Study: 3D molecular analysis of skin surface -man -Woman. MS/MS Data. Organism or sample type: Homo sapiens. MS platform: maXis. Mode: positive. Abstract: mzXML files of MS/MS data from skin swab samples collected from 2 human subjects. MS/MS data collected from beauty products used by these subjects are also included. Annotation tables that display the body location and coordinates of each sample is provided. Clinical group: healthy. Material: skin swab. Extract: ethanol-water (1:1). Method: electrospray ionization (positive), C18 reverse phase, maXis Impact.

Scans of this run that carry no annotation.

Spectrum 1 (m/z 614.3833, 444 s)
614.389:100 612.414:19 612.345:16 611.971:13 611.916:20 611.583:16 611.441:14 604.922:14 599.959:16 548.850:15 387.266:18 367.334:15 320.179:16 319.219:20 312.304:13 311.299:13 306.305:15 293.219:14 284.185:14 275.149:14 196.965:14 129.170:13

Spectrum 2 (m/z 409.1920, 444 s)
409.197:100 407.335:15 407.286:17 407.256:22 407.190:19 392.382:18 372.729:28 370.163:21 346.220:22 311.303:14 311.278:15 308.276:28 299.209:11 294.853:27 289.240:11 283.133:16 247.135:22 245.111:20 239.067:11 169.162:20 155.070:22 121.102:23

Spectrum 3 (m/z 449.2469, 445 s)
447.404:10 447.302:12 445.831:8 433.329:8 431.264:14 430.343:9 410.196:9 409.202:11 401.168:10 381.188:8 370.303:31 369.298:100 359.292:9 313.202:13 281.150:10 234.818:8 216.954:10 193.085:11 150.199:8 147.103:9 130.849:12 95.064:7

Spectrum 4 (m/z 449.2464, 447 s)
447.309:8 446.396:10 428.351:14 409.213:11 408.291:9 394.293:10 371.300:29 370.343:9 370.302:10 369.296:100 365.236:11 320.237:11 308.112:10 261.026:9 253.125:14 204.141:9 203.851:10 195.190:8 167.041:12 129.050:10 107.086:9 88.054:11

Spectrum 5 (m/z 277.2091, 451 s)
271.117:87 236.208:89 217.811:64 214.015:91 203.025:100 189.069:82 173.133:58 170.956:71 137.127:73

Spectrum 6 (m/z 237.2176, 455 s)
237.220:61 235.178:36 235.128:100 226.044:21 220.214:40 219.202:15 181.065:30 149.130:20 143.078:31 137.134:25 135.109:33 109.100:29 107.084:28

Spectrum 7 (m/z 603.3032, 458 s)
600.833:81 568.078:74 524.425:60 523.423:100 456.348:51 455.350:76 438.065:60 425.419:54 411.354:54 351.227:57 309.186:51 292.775:51 287.156:63 277.173:59 262.918:73 254.143:70 195.134:57 164.951:59 151.037:67 147.086:84 133.081:74 107.014:53

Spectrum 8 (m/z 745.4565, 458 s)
745.455:31 743.907:16 743.429:15 727.520:14 720.139:16 678.486:41 677.481:100 676.091:14 611.855:19 547.993:16 510.868:18 493.368:19 484.364:15 483.371:13 386.390:15 384.315:14 384.208:20 326.220:18 317.206:16 312.301:15 188.120:17 142.952:13

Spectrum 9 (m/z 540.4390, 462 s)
538.333:21 524.421:21 523.480:12 523.422:100 496.772:14 496.355:12 494.189:16 418.374:13 374.198:17 340.224:15 331.235:14 329.306:24 315.722:14 309.195:13 286.293:14 285.283:12 258.022:14 223.153:14 161.123:12 145.108:12 133.082:19 128.007:14

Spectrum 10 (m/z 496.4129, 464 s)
494.376:22 494.330:18 494.268:22 493.393:23 493.345:28 480.395:39 479.393:100 455.416:22 373.332:21 367.227:19 336.169:19 329.303:22 285.274:36 277.206:21 250.173:23 246.147:23 222.138:22 221.130:23 201.095:22 184.855:23 153.986:24 133.082:26

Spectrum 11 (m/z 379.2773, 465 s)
379.280:100 377.266:22 377.224:18 377.193:14 371.409:17 361.249:12 355.312:12 354.705:20 348.201:14 341.188:16 339.165:13 335.200:18 329.048:14 307.163:13 270.317:12 251.163:16 247.098:9 213.142:9 201.152:14 150.839:28 116.023:18 113.062:7

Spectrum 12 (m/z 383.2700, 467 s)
381.429:33 381.284:68 381.209:100 381.118:56 380.291:60 368.392:60 367.343:44 366.264:60 338.960:71 314.211:62 313.209:56 299.110:57 297.278:48 291.265:46 290.708:48 288.179:73 274.262:57 274.140:38 230.129:71 181.046:79 159.182:73 158.971:71

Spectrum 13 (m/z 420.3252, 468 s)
417.293:20 404.324:23 403.316:23 386.288:15 339.287:59 307.128:23 235.129:19 210.122:28 206.832:17 203.181:23 172.220:5 172.139:29 171.138:100 170.950:25 169.090:27 162.116:24 153.091:16 130.973:34 106.073:25 105.069:14

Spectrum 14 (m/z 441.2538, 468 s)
439.358:67 439.303:78 438.745:44 426.405:49 415.250:95 401.308:45 401.276:58 393.460:58 358.275:75 334.781:47 325.210:60 300.278:55 250.879:53 178.990:100 170.126:80 151.101:71 148.118:91 143.977:69 143.071:60 139.075:69 123.843:47 96.040:76

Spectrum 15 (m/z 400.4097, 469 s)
400.414:100 398.000:12 383.412:15 383.148:9 382.406:43 379.069:10 364.384:8 362.252:11 352.400:8 352.386:12 321.295:10 311.246:9 276.318:10 259.042:10 249.984:8 239.242:16 203.181:12 171.136:40 167.110:9 163.082:10 117.058:10 83.062:13

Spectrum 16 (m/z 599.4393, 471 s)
596.596:63 595.668:57 586.493:68 567.841:83 549.415:57 547.495:75 500.965:63 500.665:71 500.296:100 499.963:65 470.198:57 461.183:57 446.289:66 416.233:65 328.243:68 326.234:80 314.211:77 280.270:65 245.224:58 240.828:60 172.196:54 145.125:57

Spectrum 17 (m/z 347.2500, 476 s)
345.234:38 281.845:28 272.994:48 255.964:70 223.817:72 206.955:12 191.080:88 180.180:100

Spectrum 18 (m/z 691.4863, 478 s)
691.493:100 689.441:21 689.210:14 688.557:14 688.446:18 659.917:22 651.940:17 650.406:13 628.907:15 553.326:14 543.687:15 483.363:15 468.903:13 410.224:14 385.357:13 370.232:13 365.156:23 251.870:16 226.113:15 157.107:14 95.087:16 95.052:13

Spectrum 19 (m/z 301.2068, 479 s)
277.262:37 276.256:100 275.264:23 261.885:10 259.251:25 258.250:99 257.248:64 240.237:73 204.849:35 181.030:10 160.132:41 132.116:44 123.121:39 119.096:32 114.135:27 89.904:30

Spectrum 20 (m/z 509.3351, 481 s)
507.343:46 495.358:25 494.393:23 493.417:30 487.329:24 467.337:23 429.348:29 428.341:43 427.333:100 423.102:22 402.109:29 359.288:22 324.177:25 282.259:26 257.274:26 257.236:45 248.884:21 239.236:25 234.077:22 214.131:23 203.147:22 125.135:29

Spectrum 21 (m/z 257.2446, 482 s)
241.142:70 237.227:72 237.178:79 229.227:30 220.217:70 220.004:32 219.214:83 218.089:15 207.874:68 201.180:91 187.173:100 149.130:85 149.093:94 131.107:96 126.094:64 125.095:68 115.077:43 113.865:89 97.071:72

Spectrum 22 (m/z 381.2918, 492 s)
341.224:81 339.198:45 316.848:43 316.243:40 315.224:66 288.855:94 287.288:66 266.087:100 264.242:94 248.131:70 226.958:89 195.040:96 168.092:74 157.087:51 98.125:64

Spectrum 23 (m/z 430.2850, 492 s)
430.288:100 428.345:9 428.240:9 427.311:10 421.246:7 419.418:8 397.291:8 367.331:8 362.921:10 362.916:10 359.323:8 348.157:8 341.938:9 311.293:17 310.728:9 247.167:8 236.021:8 226.953:10 217.048:8 176.113:8 166.090:8 153.091:7

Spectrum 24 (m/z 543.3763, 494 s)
541.382:90 541.311:64 527.371:49 483.341:68 473.325:73 464.370:56 404.922:51 403.273:47 339.239:68 336.905:76 320.858:75 294.321:64 273.887:51 259.127:64 245.134:100 220.138:51 200.950:68 185.146:63 159.114:54 143.076:47 124.120:86 109.102:83

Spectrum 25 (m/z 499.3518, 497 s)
497.803:53 497.370:45 497.283:41 480.477:35 439.228:36 431.322:35 396.335:39 385.193:34 381.278:34 366.199:39 360.308:33 339.283:34 337.115:39 263.231:39 247.166:35 227.132:38 226.949:100 224.202:39 217.144:51 205.934:33 174.224:49 135.114:35

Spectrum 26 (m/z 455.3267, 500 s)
453.330:100 453.219:23 447.719:17 439.336:33 433.523:41 431.065:22 414.168:14 413.257:14 413.006:18 412.258:40 411.345:38 393.337:31 385.225:28 354.202:41 332.308:33 266.190:18 227.188:41 213.063:13 184.888:31 179.102:41 173.861:31 149.091:31

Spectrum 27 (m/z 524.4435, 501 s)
524.451:26 521.893:11 519.813:13 509.427:26 508.424:24 508.141:12 507.521:11 507.426:100 463.343:12 446.167:13 391.685:11 314.319:16 313.306:32 283.171:27 265.173:11 240.154:12 226.262:11 225.258:11 221.147:11 178.104:12 133.087:15 129.138:15

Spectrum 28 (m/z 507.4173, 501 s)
505.355:30 467.224:28 463.416:37 458.548:30 437.182:28 420.151:33 370.212:41 358.338:35 314.320:28 313.313:51 312.755:28 283.178:36 282.691:34 239.150:37 235.141:28 225.264:32 221.133:28 179.128:31 178.112:30 177.112:57 141.156:36 133.087:100

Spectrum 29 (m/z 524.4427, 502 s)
522.663:15 521.353:12 509.430:21 508.423:31 507.429:100 463.408:12 441.358:14 391.300:13 358.365:14 357.224:13 343.888:12 320.907:14 313.313:22 288.916:18 285.284:12 285.176:14 283.178:42 276.144:13 267.253:13 265.172:14 221.140:11 177.897:14

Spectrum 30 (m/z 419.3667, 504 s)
417.287:18 417.257:17 416.846:20 386.292:24 354.308:19 314.306:25 313.324:20 290.112:17 284.703:25 225.266:40 216.916:18 211.162:24 195.121:95 183.214:20 177.136:24 177.110:45 169.204:17 134.094:21 133.082:100 125.135:21 107.066:19 88.998:21
